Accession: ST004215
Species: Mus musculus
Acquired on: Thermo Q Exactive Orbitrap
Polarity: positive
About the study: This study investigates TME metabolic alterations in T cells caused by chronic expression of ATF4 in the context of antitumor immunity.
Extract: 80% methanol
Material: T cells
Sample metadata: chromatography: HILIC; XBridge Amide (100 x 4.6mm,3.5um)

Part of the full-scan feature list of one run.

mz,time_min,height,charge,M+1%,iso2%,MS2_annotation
122.081,10.85,1.3e6,-,-,-,
72.081,10.85,1.0e6,-,-,-,
60.045,10.85,5.9e5,-,-,-,
83.060,10.88,4.9e6,-,-,-,
625.113,10.88,1.2e6,1,19,6,
216.063,10.88,9.7e5,1,5,-,
608.088,10.88,8.6e5,1,18,7,
74.060,10.88,6.3e5,-,-,-,
271.201,10.91,9.9e5,1,16,-,
158.165,10.91,8.2e5,-,-,-,
176.103,10.93,8.6e5,1,6,-,Citrulline; C6H13N3O3 [M+H]+
79.990,11.05,2.2e6,-,-,-,
74.096,11.05,6.3e5,-,-,-,
83.060,11.10,4.1e6,-,-,-,
166.086,11.16,6.4e6,-,-,-,C9H11NO2 [M+H]+
86.096,11.16,2.4e6,-,-,-,
79.990,11.19,6.3e6,-,-,-,
136.940,11.24,2.8e7,-,-,-,
146.165,11.24,8.0e6,-,-,-,spermidine; C7H19N3 [M+H]+
138.938,11.24,3.9e6,-,-,-,
166.951,11.24,1.6e6,-,-,-,
123.055,11.27,8.0e5,-,-,-,C6H6N2O [M+H]+
79.990,11.30,1.3e7,-,-,-,
133.105,11.33,3.5e6,-,-,-,
174.886,11.33,1.4e6,-,-,-,
212.842,11.33,1.3e6,-,-,-,
79.990,11.35,1.7e7,-,-,-,
664.115,11.35,1.2e6,1,24,6,
136.940,11.41,5.0e7,1,2,14,
234.917,11.41,1.6e7,1,4,21,
176.875,11.41,6.6e6,1,1,20,
332.893,11.41,3.8e6,1,6,25,
94.930,11.41,3.7e6,-,-,-,
166.951,11.41,2.8e6,1,4,13,
81.988,11.41,1.6e6,1,3,-,
112.896,11.41,1.2e6,-,-,-,
208.013,11.41,7.6e5,1,6,15,
196.961,11.41,6.2e5,1,5,13,
123.055,11.44,1.1e6,-,-,-,C6H6N2O [M+H]+
138.919,11.44,9.1e5,-,-,-,
79.990,11.49,1.7e7,1,2,-,
160.901,11.52,2.9e6,-,-,-,
104.992,11.52,2.6e6,-,-,-,
316.920,11.52,2.1e6,1,7,20,
218.943,11.55,1.1e7,1,4,14,
105.042,11.55,7.3e6,-,-,-,
300.946,11.55,5.7e6,1,6,12,
78.956,11.55,1.3e6,-,-,-,
398.923,11.55,9.0e5,-,-,-,
258.935,11.55,7.7e5,-,-,-,
122.945,11.55,7.2e5,-,-,-,
324.907,11.55,7.0e5,-,-,-,
120.966,11.58,1.6e7,1,2,8,
144.927,11.58,4.1e6,-,-,-,
382.949,11.58,1.7e6,1,9,14,
150.977,11.58,1.4e6,1,3,9,
464.952,11.58,7.8e5,-,-,-,
161.993,11.58,7.2e5,-,-,-,
180.987,11.58,7.1e5,-,-,-,
202.969,11.60,2.0e7,-,-,-,
105.042,11.60,1.7e7,-,-,-,
242.962,11.60,1.5e6,-,-,-,
204.967,11.66,1.4e6,-,-,-,
146.019,11.69,3.4e7,-,-,-,
530.981,11.69,2.1e6,1,14,8,
105.996,11.69,2.1e6,-,-,-,
308.933,11.69,1.5e6,1,7,8,
612.983,11.69,1.2e6,1,16,-,
64.016,11.71,5.3e7,-,-,-,
284.972,11.71,1.6e7,1,6,7,
366.975,11.71,7.6e6,1,8,6,
448.978,11.71,4.0e6,1,13,8,
203.972,11.71,8.8e5,1,18,-,
694.985,11.71,6.4e5,1,31,-,
187.004,11.74,8.8e5,-,-,-,
80.948,11.77,6.1e5,-,-,-,
64.016,11.82,6.5e7,-,-,-,
575.976,11.82,5.9e5,-,-,-,
162.951,11.85,1.0e6,-,-,-,
62.982,11.88,1.5e6,-,-,-,
146.019,11.90,4.2e7,-,-,-,
217.006,11.90,3.0e6,-,-,-,
176.029,11.90,6.6e5,-,-,-,
135.003,11.93,6.9e6,-,-,-,
104.988,11.93,9.6e5,-,-,-,
186.986,11.96,1.7e6,-,-,-,
64.016,11.99,6.9e7,-,-,-,
162.050,12.01,1.1e6,-,-,-,
146.019,12.04,4.5e7,-,-,-,
165.013,12.04,4.9e6,-,-,-,
176.066,12.04,2.3e6,-,-,-,
244.954,12.04,1.8e6,-,-,-,
172.980,12.04,8.7e5,-,-,-,
340.071,12.04,8.0e5,1,13,-,
64.016,12.15,8.6e7,-,-,-,
326.957,12.15,9.6e5,-,-,-,
186.984,12.15,6.6e5,-,-,-,
146.019,12.18,4.5e7,-,-,-,
187.045,12.20,7.3e5,-,-,-,
106.046,12.23,2.0e6,-,-,-,
62.982,12.23,1.4e6,-,-,-,
206.040,12.23,7.8e5,-,-,-,
292.959,12.26,1.3e7,1,6,-,
228.022,12.26,7.4e6,1,7,-,
374.962,12.26,6.8e6,-,-,-,
516.986,12.26,4.5e6,-,-,-,
270.977,12.26,4.0e6,-,-,-,
299.009,12.26,3.0e6,1,12,-,
105.996,12.26,2.7e6,-,-,-,
187.004,12.26,1.3e6,-,-,-,
463.015,12.26,9.8e5,-,-,-,
336.985,12.26,7.7e5,-,-,-,
106.996,12.26,6.1e5,-,-,-,
497.966,12.26,5.8e5,2,41,-,
64.016,12.29,8.7e7,-,-,-,
104.987,12.29,7.6e5,-,-,-,
743.975,12.29,6.6e5,-,-,-,
105.042,12.34,4.1e7,-,-,-,
268.992,12.34,2.6e6,-,-,-,
598.989,12.37,1.6e6,1,19,-,
381.012,12.37,1.4e6,-,-,-,
187.004,12.37,1.4e6,-,-,-,
527.975,12.37,6.9e5,-,-,-,
268.979,12.37,5.7e5,-,-,-,
105.042,12.40,4.4e7,-,-,-,
375.965,12.40,5.8e5,1,31,-,
147.022,12.45,2.0e6,-,-,-,
258.069,12.48,1.1e6,-,-,-,
579.969,12.48,9.5e5,2,38,-,
679.513,12.48,6.7e5,-,-,-,
186.995,12.51,2.2e8,1,5,1,
268.998,12.51,2.0e8,1,7,1,
105.042,12.51,4.6e7,1,5,-,
538.969,12.51,4.6e6,-,-,-,
802.016,12.51,1.2e6,1,18,-,
351.023,12.51,6.3e5,-,-,-,
104.992,12.53,1.3e8,1,2,-,
351.001,12.53,1.0e8,1,9,-,
516.011,12.53,5.6e6,1,22,-,
567.989,12.53,4.3e6,-,-,-,
702.973,12.53,3.8e6,1,18,3,
680.015,12.53,3.1e6,1,19,-,
784.976,12.53,2.4e6,1,21,-,
434.983,12.53,2.2e6,-,-,-,
485.986,12.53,1.8e6,-,-,-,
268.983,12.53,1.5e6,-,-,-,
661.972,12.53,7.7e5,-,-,-,
474.005,12.53,6.9e5,-,-,-,
854.997,12.53,6.8e5,-,-,-,
732.496,12.53,6.7e5,2,48,-,
597.512,12.53,6.4e5,-,-,-,
761.014,12.56,9.0e6,1,20,-,
165.013,12.56,5.1e6,-,-,-,
620.970,12.56,4.0e6,-,-,-,
690.992,12.56,1.9e6,1,14,-,
866.978,12.56,1.7e6,-,-,-,
254.983,12.56,1.6e6,-,-,-,
556.008,12.56,1.5e6,-,-,-,
62.982,12.56,1.2e6,-,-,-,
568.490,12.56,1.2e6,-,-,-,
680.990,12.56,8.7e5,-,-,-,
650.493,12.56,7.1e5,2,45,-,
408.960,12.56,7.1e5,-,-,-,
244.053,12.56,6.7e5,-,-,-,
691.494,12.56,6.2e5,2,42,-,
884.019,12.56,6.1e5,2,57,-,
64.016,12.59,1.0e8,-,-,-,
526.988,12.59,5.6e6,-,-,-,
638.011,12.59,2.6e6,1,11,-,
456.965,12.59,2.3e6,-,-,-,
186.987,12.59,1.9e6,-,-,-,
527.490,12.59,1.3e6,-,-,-,
104.988,12.59,1.1e6,-,-,-,
813.997,12.59,8.7e5,2,60,-,
433.004,12.61,6.9e7,1,11,2,
515.007,12.61,4.3e7,-,-,-,
597.010,12.61,2.6e7,1,16,3,
679.011,12.61,1.6e7,-,-,-,
843.017,12.61,6.8e6,1,20,-,
608.991,12.61,2.9e6,2,41,-,
649.991,12.61,2.3e6,1,14,-,
353.005,12.61,1.8e6,-,-,-,
720.013,12.61,1.5e6,2,46,-,
268.986,12.61,1.4e6,-,-,-,
772.995,12.61,1.1e6,-,-,-,
66.334,12.61,9.6e5,-,-,-,
638.512,12.61,8.9e5,-,-,-,
350.978,12.61,8.4e5,-,-,-,
539.972,12.61,7.2e5,-,-,-,
350.983,12.61,6.9e5,-,-,-,
545.018,12.61,6.5e5,-,-,-,
64.016,12.64,1.0e8,1,2,-,
105.042,12.64,4.7e7,-,-,-,
731.994,12.64,1.4e6,-,-,-,
64.017,12.67,2.5e6,-,-,-,
64.018,12.67,8.1e5,-,-,-,
64.018,12.67,7.6e5,-,-,-,
64.016,12.72,1.0e8,1,2,-,
83.060,12.72,2.8e6,-,-,-,
226.988,12.75,1.1e7,-,-,-,
